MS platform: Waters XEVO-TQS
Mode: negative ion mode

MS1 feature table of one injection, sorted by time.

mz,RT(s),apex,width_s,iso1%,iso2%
165.298,341,9.6e6,26,-,-
255.054,341,4.9e6,47,-,-
450.430,341,4.8e6,11,-,-
88.022,341,4.8e6,16,-,-
87.830,341,4.8e6,11,-,-
120.930,341,4.7e6,40,-,-
120.802,341,4.2e6,37,-,-
87.894,341,3.9e6,13,-,-
87.702,341,3.2e6,16,-,-
170.035,341,2.7e6,16,-,-
87.637,341,2.6e6,16,-,-
87.766,341,2.6e6,16,-,-
88.086,341,2.5e6,16,-,-
169.843,341,2.5e6,21,-,-
166.066,341,2.4e6,16,-,-
170.163,341,2.4e6,16,-,-
116.704,341,2.3e6,74,-,-
170.227,341,2.1e6,18,-,-
87.573,341,2.1e6,16,-,-
170.099,341,2.1e6,16,-,-
166.194,341,2.0e6,34,-,-
166.258,341,1.9e6,18,-,-
187.193,341,1.9e6,13,-,-
88.342,341,1.9e6,13,-,-
451.006,341,1.8e6,34,-,-
88.790,341,1.5e6,24,-,-
187.001,341,1.3e6,26,-,-
498.375,341,1.3e6,37,-,-
186.745,341,1.3e6,13,-,-
136.552,341,1.2e6,29,-,-
498.311,341,1.0e6,26,-,-
187.321,341,8.8e5,11,-,-
165.362,344,6.1e6,24,-,-
121.058,344,5.5e6,26,-,-
120.610,344,3.2e6,24,-,-
150.637,344,2.7e6,55,-,-
478.019,344,2.7e6,63,-,-
499.015,344,1.3e6,29,-,-
123.875,344,1.2e6,11,-,-
151.341,344,1.2e6,55,-,-
340.773,344,1.2e6,21,-,-
154.734,346,2.0e6,18,-,-
451.070,346,1.9e6,37,-,-
146.603,346,1.5e6,42,-,-
174.645,346,1.5e6,21,-,-
137.064,346,1.5e6,32,-,-
245.067,346,1.4e6,37,-,-
187.065,346,1.4e6,32,-,-
284.182,346,1.1e6,16,-,-
61.835,349,6.8e6,11,-,-
61.707,349,6.8e6,13,-,-
61.963,349,6.0e6,16,-,-
61.899,349,5.7e6,42,-,-
62.027,349,5.6e6,29,-,-
62.155,349,5.4e6,26,-,-
61.579,349,5.4e6,13,-,-
62.091,349,5.2e6,90,-,-
62.219,349,3.6e6,37,-,-
282.774,349,3.5e6,66,-,-
449.789,349,3.2e6,53,-,-
62.283,349,2.5e6,18,-,-
283.542,349,2.4e6,34,-,-
256.270,349,1.8e6,32,-,-
124.067,349,1.7e6,63,-,-
450.686,349,1.6e6,108,-,-
123.555,349,1.4e6,74,-,-
340.901,349,1.0e6,21,-,-
165.554,349,1.0e6,32,-,-
217.283,352,3.8e6,82,-,-
477.891,352,3.0e6,40,-,-
451.326,352,1.2e6,58,-,-
218.115,352,7.8e5,24,-,-
95.128,354,3.1e6,8,-,-
450.750,354,2.1e6,21,-,-
284.118,354,1.4e6,42,-,-
170.996,354,1.1e6,26,-,-
211.137,357,1.1e7,8,-,-
211.009,357,9.8e6,8,-,-
211.201,357,9.6e6,8,-,-
210.881,357,9.1e6,21,-,-
210.753,357,7.4e6,11,-,-
211.073,357,7.3e6,11,-,-
211.265,357,6.9e6,8,-,-
283.286,357,5.1e6,92,-,-
211.329,357,5.0e6,11,-,-
210.561,357,4.7e6,11,-,-
211.393,357,4.5e6,8,-,-
210.689,357,4.4e6,11,-,-
211.521,357,2.4e6,11,-,-
232.711,357,1.9e6,21,-,-
233.031,357,1.7e6,29,-,-
95.256,357,1.4e6,21,-,-
197.372,357,1.1e6,16,-,-
57.546,357,1.0e6,11,-,-
210.497,359,4.9e6,13,-,-
210.817,359,4.9e6,13,-,-
254.926,359,4.8e6,92,-,-
254.798,359,3.7e6,74,-,-
449.853,359,3.1e6,79,-,-
211.457,359,3.1e6,11,-,-
